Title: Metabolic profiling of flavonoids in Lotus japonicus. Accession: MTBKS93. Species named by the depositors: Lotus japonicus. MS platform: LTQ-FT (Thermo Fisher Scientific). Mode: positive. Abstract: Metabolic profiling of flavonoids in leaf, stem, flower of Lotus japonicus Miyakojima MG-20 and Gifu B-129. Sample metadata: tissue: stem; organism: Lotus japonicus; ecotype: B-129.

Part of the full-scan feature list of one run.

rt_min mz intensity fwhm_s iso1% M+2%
29.45 365.155 7.9e4 12 - -
29.45 370.111 4.1e4 14 - -
29.53 387.202 4.1e4 13 - -
29.57 908.244 5.5e5 15 41 11
29.57 454.123 5.1e4 15 - -
29.62 886.262 8.9e5 15 44 12
29.62 443.131 8.1e4 15 42 -
29.62 454.156 5.6e4 15 - -
29.62 903.288 5.4e4 15 - -
29.62 924.218 4.7e4 15 - -
29.68 784.187 5.9e4 13 - -
29.74 1299.128 1.2e5 17 25 -
29.74 404.155 1.1e5 15 16 -
29.74 421.182 1.1e5 12 20 -
29.74 1124.642 9.3e4 104 - -
29.74 1298.928 7.6e4 17 59 -
29.74 1299.729 6.6e4 15 - -
29.74 426.137 5.7e4 12 - -
29.74 1298.727 4.4e4 15 - -
29.74 1149.968 4.0e4 15 - -
29.78 928.380 2.1e5 11 - -
29.78 928.523 1.9e5 14 - -
29.78 928.237 1.7e5 17 23 -
29.78 928.666 1.5e5 17 - -
29.78 928.094 1.2e5 15 42 -
29.78 928.809 1.2e5 11 - -
29.78 1082.608 1.2e5 17 168 -
29.78 1299.328 9.4e4 17 15 -
29.78 928.952 7.3e4 17 - -
29.78 1299.529 7.1e4 20 18 -
29.78 927.950 6.8e4 17 - -
29.78 1082.440 6.4e4 17 237 -
29.82 870.267 8.3e4 21 42 -
29.82 892.249 7.9e4 10 41 -
29.87 460.218 4.6e4 14 - -
29.95 784.188 1.5e5 17 28 -
29.95 829.241 1.1e5 13 33 -
29.95 851.223 4.2e4 13 - -
30.14 870.304 1.2e5 11 44 -
30.14 271.188 5.6e4 57 - -
30.33 376.038 1.2e5 49 - -
30.33 370.171 4.6e4 19 - -
30.46 843.220 1.1e5 20 40 -
30.53 266.233 4.9e4 62 - -
30.59 862.241 2.7e5 19 41 11
30.66 524.140 5.6e4 15 29 -
30.77 588.193 1.0e5 14 - -
30.77 610.175 7.0e4 14 - -
30.83 433.113 8.5e4 32 - -
30.83 370.171 6.3e4 15 - -
30.83 249.206 5.2e4 35 - -
30.83 375.126 3.9e4 15 - -
30.90 266.233 5.2e4 57 - -
30.90 727.173 5.0e4 18 32 -
30.97 727.208 6.8e5 18 39 8
30.97 376.038 1.1e5 22 - -
31.02 749.190 1.2e5 18 35 -
31.02 363.605 5.2e4 18 40 -
31.07 843.256 1.2e5 17 51 -
31.07 865.238 7.5e4 17 - -
31.07 510.179 4.9e4 12 - -
31.13 406.244 3.9e4 13 - -
31.24 757.219 5.8e4 18 - -
31.37 271.188 5.7e4 77 - -
31.43 633.143 5.0e4 12 - -
31.47 843.256 1.6e5 15 44 16
31.47 865.238 8.1e4 19 42 -
31.47 475.218 3.9e4 65 - -
31.55 1124.643 9.5e4 21 - -
31.61 480.169 5.5e4 14 - -
31.68 727.209 1.6e5 18 32 -
31.77 611.161 9.5e5 13 28 5
31.77 633.143 1.3e5 13 29 -
31.77 1243.297 1.1e5 13 58 27
31.77 249.206 5.2e4 28 - -
31.77 305.579 5.1e4 17 39 -
31.81 305.581 7.6e4 17 26 -
31.89 679.224 1.4e5 12 28 -
31.89 714.261 9.4e4 15 39 -
31.89 719.216 4.7e4 15 39 -
31.93 799.230 6.1e4 12 37 -
31.97 376.038 1.2e5 79 - -
31.97 410.202 4.6e4 13 - -
32.02 266.233 4.8e4 54 - -
32.02 886.262 4.1e4 14 44 -
32.38 249.206 5.1e4 29 17 -
32.44 480.169 6.9e4 23 25 -
32.51 896.283 3.9e4 26 41 -
32.88 627.156 1.5e5 15 25 -
32.88 249.206 5.5e4 33 - -
32.88 914.257 5.1e4 27 40 -
33.01 681.277 4.7e5 15 40 6
33.01 668.277 6.4e4 15 30 -
33.01 266.233 5.1e4 52 - -
33.06 581.150 1.3e5 14 27 -
33.06 744.271 5.4e4 17 35 -
33.10 595.166 6.8e5 17 27 4
33.10 617.148 1.1e5 13 27 -
33.10 1211.306 6.2e4 10 54 -
33.10 709.234 5.6e4 13 32 -
33.14 697.162 1.1e5 16 32 -
33.14 564.172 6.3e4 13 - -
33.18 249.206 5.4e4 13 - -
33.23 644.260 6.7e4 13 35 -
33.63 249.206 5.6e4 33 18 -
33.70 376.038 1.3e5 104 - -
33.76 271.188 5.8e4 37 21 -
33.76 266.233 5.0e4 48 13 -
33.86 595.155 3.9e5 17 33 -
33.86 249.206 6.3e4 9 16 -
33.86 433.113 4.6e4 17 25 -
33.89 595.166 3.9e6 15 30 4
33.89 1211.307 4.2e5 17 66 23
33.89 297.583 3.6e5 15 25 -
33.89 297.581 1.6e5 15 55 -
33.89 911.219 1.0e5 11 98 -
33.89 1208.297 5.7e4 9 115 -
33.89 298.083 4.4e4 15 30 -
33.89 605.654 4.1e4 17 62 -
33.93 1203.439 4.1e4 17 66 -
33.93 1243.244 4.0e4 11 87 -
33.97 617.148 2.3e5 20 32 -
34.09 249.206 5.1e4 19 - -
34.28 625.177 2.5e5 16 32 -
34.32 595.166 9.8e5 16 28 4
34.32 635.234 7.2e5 13 31 6
34.32 297.583 7.5e4 16 26 -
34.32 1269.385 6.1e4 13 71 26
34.32 1322.508 5.8e4 10 69 -
34.32 449.108 5.7e4 16 33 -
34.32 317.617 5.7e4 13 27 -
34.32 670.256 4.6e4 19 36 -
34.32 1211.307 4.2e4 11 - -
34.32 1261.518 4.1e4 16 55 -
34.36 670.271 4.2e5 16 35 7
34.36 675.226 1.7e5 16 35 7
34.36 271.188 6.5e4 36 17 -
34.36 1327.464 4.4e4 10 59 -
34.54 376.038 1.2e5 42 - -
34.58 494.260 1.6e5 13 27 -
34.58 459.223 1.4e5 13 20 -
34.58 499.215 1.1e5 13 22 -
34.58 741.224 9.1e4 16 32 -
34.66 249.206 5.8e4 74 - -
34.66 933.267 5.3e4 15 42 -
34.70 565.155 5.3e5 15 28 -
34.70 1151.285 5.9e4 7 54 -
34.70 380.032 4.6e4 444 - -
34.70 282.578 4.2e4 15 - -
34.74 587.137 5.4e4 15 26 -
34.74 507.212 4.6e4 10 21 -
34.83 271.188 5.3e4 14 19 -
34.83 896.202 3.9e4 14 28 -
34.87 681.277 1.5e5 14 43 -
34.87 700.282 5.8e4 12 - -
34.92 774.282 1.2e5 14 35 -
34.92 779.238 5.5e4 12 40 -
34.98 611.161 1.8e5 17 26 5
34.98 549.255 1.2e5 15 23 -
34.98 804.293 5.2e4 15 49 -
34.98 786.304 5.2e4 15 27 -
34.98 633.143 5.0e4 19 30 -
35.02 542.208 8.5e4 13 24 -
35.02 584.292 6.6e4 15 26 -
35.02 266.233 4.8e4 72 18 -
35.02 556.260 4.1e4 13 - -
35.02 521.223 4.0e4 17 - -
35.13 741.225 8.7e4 14 - -
35.19 830.272 1.5e5 15 31 -
35.19 795.235 1.1e5 15 41 -
35.19 835.228 7.1e4 15 - -
35.25 805.217 5.9e4 19 39 -
35.32 765.225 1.7e5 19 37 10
35.32 800.262 1.3e5 19 44 -
35.51 599.198 7.5e4 15 - -
35.57 503.192 1.5e5 17 31 -
35.57 538.229 1.0e5 17 29 -
35.64 681.167 2.8e5 16 33 -
35.64 271.188 6.2e4 96 - -
35.64 703.149 5.0e4 16 - -
35.68 670.235 4.8e4 16 31 -
35.73 374.145 1.4e5 12 16 -
35.73 379.100 5.6e4 16 - -
35.77 266.233 5.0e4 38 - -
35.77 1101.656 4.1e4 385 - -
35.83 1124.642 1.1e5 296 - -
35.83 764.277 6.2e4 15 34 -
35.83 804.269 4.2e4 15 - -
35.90 832.288 4.2e4 17 - -
35.96 827.261 1.7e5 19 38 -
35.96 849.243 5.0e4 15 - -
36.08 711.177 1.9e5 26 36 -
36.08 857.272 4.2e4 18 39 -
36.15 760.266 4.0e5 14 39 9
36.15 765.222 1.5e5 14 34 -
36.20 266.233 4.7e4 21 - -
36.26 519.242 5.2e4 28 22 -
36.30 492.244 6.6e4 17 24 -
36.37 756.272 6.6e4 18 - -
36.37 721.235 5.0e4 14 51 -
